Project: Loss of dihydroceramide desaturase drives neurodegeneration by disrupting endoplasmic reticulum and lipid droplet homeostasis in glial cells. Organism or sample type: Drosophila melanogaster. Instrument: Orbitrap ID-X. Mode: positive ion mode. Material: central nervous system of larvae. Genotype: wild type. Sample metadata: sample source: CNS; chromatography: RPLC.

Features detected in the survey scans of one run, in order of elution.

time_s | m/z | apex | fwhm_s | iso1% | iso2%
9 | 203.081 | 4.3e4 | 16 | - | -
13 | 748.543 | 5.3e4 | 2 | - | -
13 | 704.517 | 5.2e4 | 2 | 36 | -
13 | 848.517 | 4.6e4 | 2 | - | -
13 | 792.569 | 4.5e4 | 4 | - | -
15 | 440.863 | 1.5e5 | 4 | - | -
15 | 242.917 | 1.4e5 | 4 | - | -
15 | 616.827 | 1.4e5 | 2 | - | -
15 | 210.134 | 1.1e5 | 4 | 9 | -
15 | 262.228 | 8.0e4 | 2 | - | -
15 | 638.809 | 6.1e4 | 2 | - | -
15 | 462.845 | 5.9e4 | 3 | - | -
15 | 654.774 | 5.3e4 | 3 | - | -
15 | 224.176 | 5.0e4 | 8 | - | -
16 | 418.881 | 3.1e5 | 2 | - | -
16 | 220.935 | 3.0e5 | 3 | - | -
16 | 412.864 | 2.6e5 | 17 | - | -
16 | 594.845 | 2.4e5 | 2 | - | -
16 | 434.846 | 1.6e5 | 4 | - | -
16 | 610.810 | 1.5e5 | 2 | - | -
16 | 764.792 | 1.0e5 | 3 | - | -
16 | 792.791 | 9.3e4 | 2 | - | -
16 | 632.792 | 8.8e4 | 3 | - | -
16 | 786.774 | 8.4e4 | 56 | - | -
16 | 456.828 | 7.9e4 | 3 | - | -
16 | 304.888 | 6.0e4 | 3 | - | -
16 | 808.756 | 5.8e4 | 3 | - | -
16 | 962.738 | 5.3e4 | 2 | - | -
16 | 198.953 | 5.1e4 | 3 | - | -
16 | 1122.736 | 4.8e4 | 2 | - | -
16 | 814.773 | 4.5e4 | 2 | - | -
16 | 830.738 | 4.4e4 | 2 | - | -
16 | 390.882 | 2.5e5 | 18 | - | -
16 | 566.846 | 1.9e5 | 58 | - | -
16 | 588.828 | 1.9e5 | 57 | 4 | -
16 | 405.847 | 1.3e5 | 13 | - | -
16 | 282.905 | 9.5e4 | 5 | - | -
16 | 408.893 | 7.1e4 | 13 | - | -
16 | 626.775 | 4.6e4 | 6 | - | -
18 | 339.897 | 1.5e5 | 3 | - | -
18 | 232.929 | 1.3e5 | 5 | - | -
18 | 274.976 | 1.2e5 | 5 | - | -
18 | 214.918 | 8.3e4 | 3 | - | -
18 | 273.955 | 7.6e4 | 5 | - | -
18 | 271.917 | 7.2e4 | 3 | - | -
18 | 297.992 | 5.6e4 | 3 | - | -
18 | 604.793 | 5.5e4 | 6 | - | -
18 | 469.855 | 5.2e4 | 4 | - | -
19 | 277.927 | 6.5e4 | 6 | - | -
20 | 531.408 | 2.8e5 | 2 | 34 | -
20 | 223.192 | 2.3e5 | 8 | - | -
20 | 293.129 | 2.3e5 | 3 | 10 | 64
20 | 758.569 | 2.0e5 | 2 | 48 | -
20 | 732.553 | 1.8e5 | 2 | 46 | -
20 | 210.196 | 1.7e5 | 7 | 15 | -
20 | 760.585 | 1.5e5 | 2 | 43 | -
20 | 730.538 | 1.2e5 | 2 | 38 | -
20 | 786.601 | 8.7e4 | 2 | 48 | -
20 | 718.538 | 8.1e4 | 3 | 34 | -
20 | 206.165 | 5.7e4 | 8 | - | -
20 | 756.554 | 5.7e4 | 2 | - | -
20 | 209.184 | 5.3e4 | 9 | - | -
20 | 577.469 | 4.7e4 | 4 | - | -
20 | 254.223 | 4.6e4 | 3 | - | -
20 | 260.152 | 4.6e4 | 3 | - | -
20 | 716.523 | 4.4e4 | 3 | - | -
20 | 465.904 | 6.5e4 | 13 | - | -
21 | 236.212 | 2.8e5 | 4 | - | -
21 | 279.254 | 2.7e5 | 3 | 17 | -
21 | 251.223 | 1.9e5 | 3 | - | -
21 | 287.200 | 1.7e5 | 3 | 13 | 32
21 | 770.809 | 1.6e5 | 54 | - | -
21 | 277.239 | 1.4e5 | 3 | 19 | -
21 | 946.773 | 1.3e5 | 53 | - | -
21 | 397.993 | 1.2e5 | 38 | - | -
21 | 947.867 | 1.1e5 | 9 | - | -
21 | 576.466 | 1.1e5 | 4 | - | -
21 | 749.921 | 1.0e5 | 9 | - | -
21 | 771.903 | 1.0e5 | 9 | - | -
21 | 260.212 | 9.8e4 | 5 | 23 | -
21 | 332.331 | 9.1e4 | 7 | 21 | -
21 | 573.957 | 8.9e4 | 9 | - | -
21 | 448.291 | 7.6e4 | 3 | 23 | -
21 | 1122.736 | 7.6e4 | 53 | - | -
21 | 234.196 | 7.6e4 | 4 | 12 | -
21 | 222.029 | 7.5e4 | 53 | - | -
21 | 460.269 | 7.2e4 | 3 | 30 | -
21 | 249.207 | 7.2e4 | 5 | - | -
21 | 281.270 | 7.1e4 | 3 | - | -
21 | 252.207 | 6.9e4 | 3 | - | -
21 | 969.848 | 6.8e4 | 9 | - | -
21 | 742.811 | 6.7e4 | 57 | - | -
21 | 925.885 | 6.5e4 | 53 | - | -
21 | 304.300 | 6.5e4 | 3 | 24 | -
21 | 216.126 | 6.5e4 | 5 | - | -
21 | 212.212 | 6.2e4 | 3 | - | -
21 | 1123.830 | 6.2e4 | 9 | - | -
21 | 618.513 | 5.8e4 | 4 | - | -
21 | 968.754 | 5.8e4 | 53 | - | -
21 | 1145.812 | 5.7e4 | 4 | - | -
21 | 1276.718 | 5.5e4 | 52 | - | -
21 | 280.238 | 4.9e4 | 4 | - | -
21 | 1298.700 | 4.8e4 | 52 | - | -
21 | 1144.718 | 4.4e4 | 53 | - | -
21 | 616.463 | 4.3e4 | 9 | - | -
30 | 531.408 | 4.9e4 | 2 | 41 | -
37 | 924.791 | 1.6e5 | 54 | - | -
37 | 726.845 | 3.2e5 | 54 | 6 | -
37 | 406.855 | 6.0e4 | 3 | - | -
37 | 271.917 | 5.6e4 | 7 | - | -
37 | 531.408 | 6.2e4 | 2 | - | -
38 | 748.827 | 3.0e5 | 54 | - | -
38 | 198.953 | 7.4e4 | 54 | - | -
44 | 581.811 | 2.0e5 | 40 | - | -
45 | 531.408 | 7.9e4 | 2 | - | -
49 | 531.408 | 1.3e5 | 2 | 30 | -
49 | 576.466 | 6.5e4 | 2 | 37 | -
49 | 732.553 | 5.8e4 | 2 | 47 | -
49 | 758.570 | 5.8e4 | 2 | 47 | -
49 | 730.538 | 4.8e4 | 2 | 41 | -
49 | 760.585 | 4.6e4 | 2 | 42 | -
59 | 757.775 | 5.7e4 | 38 | - | -
64 | 528.899 | 2.5e5 | 54 | 5 | 5
64 | 704.863 | 1.8e5 | 53 | - | -
64 | 902.809 | 1.4e5 | 54 | 9 | -
64 | 880.827 | 9.4e4 | 54 | - | -
64 | 1100.754 | 8.6e4 | 53 | - | -
64 | 603.793 | 5.5e4 | 53 | - | -
64 | 940.757 | 5.1e4 | 54 | - | -
67 | 1078.772 | 7.7e4 | 53 | - | -
68 | 531.408 | 7.5e4 | 2 | 27 | -
72 | 784.053 | 1.4e5 | 4 | 22 | 6
72 | 806.035 | 8.4e4 | 4 | 22 | -
72 | 960.017 | 6.6e4 | 4 | 25 | -
72 | 981.999 | 4.9e4 | 4 | 23 | -
72 | 630.071 | 8.1e4 | 4 | 19 | -
72 | 653.147 | 7.4e4 | 4 | 23 | -
73 | 584.089 | 5.8e4 | 5 | - | -
74 | 840.080 | 1.7e5 | 3 | 22 | -
74 | 666.132 | 1.3e5 | 5 | 23 | 7
74 | 405.010 | 1.0e5 | 5 | 13 | -
74 | 1016.044 | 6.7e4 | 3 | 28 | 12
74 | 686.098 | 6.3e4 | 3 | 29 | -
74 | 862.062 | 5.3e4 | 3 | 27 | 21
74 | 516.967 | 4.5e4 | 3 | - | -
74 | 221.170 | 3.2e5 | 3 | 25 | -
74 | 529.385 | 1.6e5 | 4 | 31 | 7
74 | 489.115 | 1.4e5 | 3 | - | -
74 | 265.196 | 8.5e4 | 4 | 32 | -
74 | 424.306 | 8.4e4 | 4 | 26 | -
74 | 315.204 | 8.2e4 | 3 | 30 | -
74 | 385.343 | 7.2e4 | 3 | 29 | -
74 | 613.159 | 5.9e4 | 4 | 24 | -
74 | 634.947 | 5.5e4 | 3 | - | -
74 | 322.993 | 5.1e4 | 3 | - | -
75 | 612.965 | 6.7e4 | 3 | - | -
75 | 437.001 | 1.0e5 | 3 | 9 | -
75 | 306.095 | 6.4e4 | 2 | - | -
75 | 418.991 | 5.6e4 | 3 | - | -
75 | 427.095 | 5.0e4 | 3 | - | -
75 | 260.053 | 4.6e4 | 3 | - | -
76 | 345.238 | 1.3e5 | 4 | 17 | -
76 | 364.065 | 9.5e4 | 3 | 10 | -
76 | 352.063 | 8.8e4 | 3 | 13 | -
76 | 458.983 | 7.8e4 | 3 | - | -
76 | 447.068 | 7.4e4 | 4 | 12 | -
76 | 456.793 | 5.2e4 | 3 | 48 | -
76 | 684.256 | 5.2e4 | 3 | 30 | -
76 | 239.225 | 4.9e4 | 2 | - | -
76 | 349.054 | 4.8e4 | 3 | - | -
76 | 521.067 | 4.6e4 | 2 | - | -
76 | 225.016 | 4.3e4 | 3 | - | -
76 | 283.019 | 2.7e5 | 5 | 9 | -
76 | 362.759 | 1.4e5 | 7 | 48 | -
76 | 406.785 | 9.7e4 | 5 | 47 | -
76 | 424.755 | 7.7e4 | 4 | 61 | -
76 | 324.059 | 6.1e4 | 3 | - | -
76 | 349.118 | 2.9e5 | 2 | 9 | -
76 | 768.537 | 1.9e5 | 9 | - | -
76 | 535.351 | 1.4e5 | 3 | 20 | 29
76 | 250.191 | 1.3e5 | 4 | 37 | -
76 | 804.513 | 8.7e4 | 2 | 34 | 29
76 | 455.348 | 8.1e4 | 4 | 27 | -
76 | 216.063 | 6.4e4 | 4 | - | -
76 | 480.965 | 5.8e4 | 4 | - | -
76 | 402.978 | 5.7e4 | 2 | - | -
76 | 418.881 | 5.6e4 | 2 | - | -
76 | 565.325 | 5.4e4 | 3 | 34 | -
77 | 424.960 | 7.5e4 | 2 | - | -
77 | 239.106 | 5.1e4 | 4 | - | -
77 | 382.866 | 2.3e5 | 3 | - | -
77 | 502.825 | 9.6e4 | 2 | - | -
77 | 586.378 | 7.2e4 | 3 | - | -
77 | 524.806 | 6.6e4 | 2 | - | -
77 | 482.835 | 5.8e4 | 2 | - | -
78 | 404.848 | 1.8e5 | 3 | - | -
78 | 362.876 | 1.3e5 | 4 | - | -
78 | 276.217 | 9.9e4 | 4 | - | -
78 | 370.052 | 7.8e4 | 4 | - | -
78 | 450.019 | 5.2e4 | 4 | - | -
